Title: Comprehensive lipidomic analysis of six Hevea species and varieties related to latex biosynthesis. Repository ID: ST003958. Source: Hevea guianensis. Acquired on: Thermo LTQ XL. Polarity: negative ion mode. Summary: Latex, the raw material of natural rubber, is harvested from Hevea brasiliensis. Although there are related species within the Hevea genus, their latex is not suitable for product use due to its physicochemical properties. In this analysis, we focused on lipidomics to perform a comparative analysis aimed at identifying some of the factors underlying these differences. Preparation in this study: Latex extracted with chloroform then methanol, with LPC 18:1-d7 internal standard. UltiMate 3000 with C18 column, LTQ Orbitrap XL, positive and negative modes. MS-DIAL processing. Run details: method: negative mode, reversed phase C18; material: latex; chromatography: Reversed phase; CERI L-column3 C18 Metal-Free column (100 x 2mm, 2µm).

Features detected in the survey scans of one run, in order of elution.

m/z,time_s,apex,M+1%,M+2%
1122.3,1938,3.0e3,-,-
310.9,1938,1.8e3,-,-
233.2,1939,5.7e3,-,-
242.9,1942,3.9e3,-,-
1313.9,1942,2.0e3,-,-
250.2,1943,2.7e3,-,-
642.1,1944,3.6e3,-,-
249.1,1946,1.3e4,-,-
214.9,1948,1.9e3,-,-
544.1,1960,2.0e3,-,-
502.1,1964,2.2e3,-,-
250.2,1964,2.1e3,-,-
243.0,1966,3.4e3,-,-
543.1,1969,6.4e3,-,-
1106.1,1969,3.2e3,-,-
1262.7,1969,2.3e3,-,-
263.3,1969,1.7e3,-,-
210.9,1971,2.3e3,-,-
321.9,1972,3.1e3,-,-
642.1,1976,3.7e3,-,-
242.9,1981,3.3e3,-,-
544.1,1982,1.8e3,-,-
250.1,1986,3.2e3,-,-
544.1,1990,2.4e3,-,-
1146.0,1990,2.1e3,-,-
242.9,1991,2.4e3,-,-
304.9,1992,1.0e4,-,-
434.9,1993,3.2e3,-,-
249.1,1996,1.5e4,15,-
210.9,1997,3.1e3,-,-
641.1,1998,1.0e4,-,-
233.2,2001,6.5e3,-,-
1146.0,2003,2.3e3,-,-
434.9,2013,3.0e3,-,-
214.9,2017,3.2e3,-,-
260.9,2020,2.0e3,-,-
225.0,2022,1.5e3,-,-
387.0,2024,2.0e3,-,-
249.1,2024,1.3e4,-,-
543.1,2027,7.5e3,-,-
1262.7,2029,2.4e3,-,-
1146.0,2029,2.3e3,-,-
250.2,2030,2.2e3,-,-
304.9,2031,9.3e3,-,-
214.9,2041,3.0e3,-,-
321.9,2045,2.7e3,-,-
243.0,2046,1.7e3,-,-
544.1,2048,2.3e3,-,-
425.0,2057,1.8e3,-,-
249.1,2060,1.3e4,-,-
210.9,2065,2.4e3,-,-
1262.7,2069,2.2e3,-,-
210.9,2073,3.4e3,-,-
641.1,2074,1.1e4,-,-
1122.3,2076,2.8e3,-,-
1190.6,2083,1.7e3,-,-
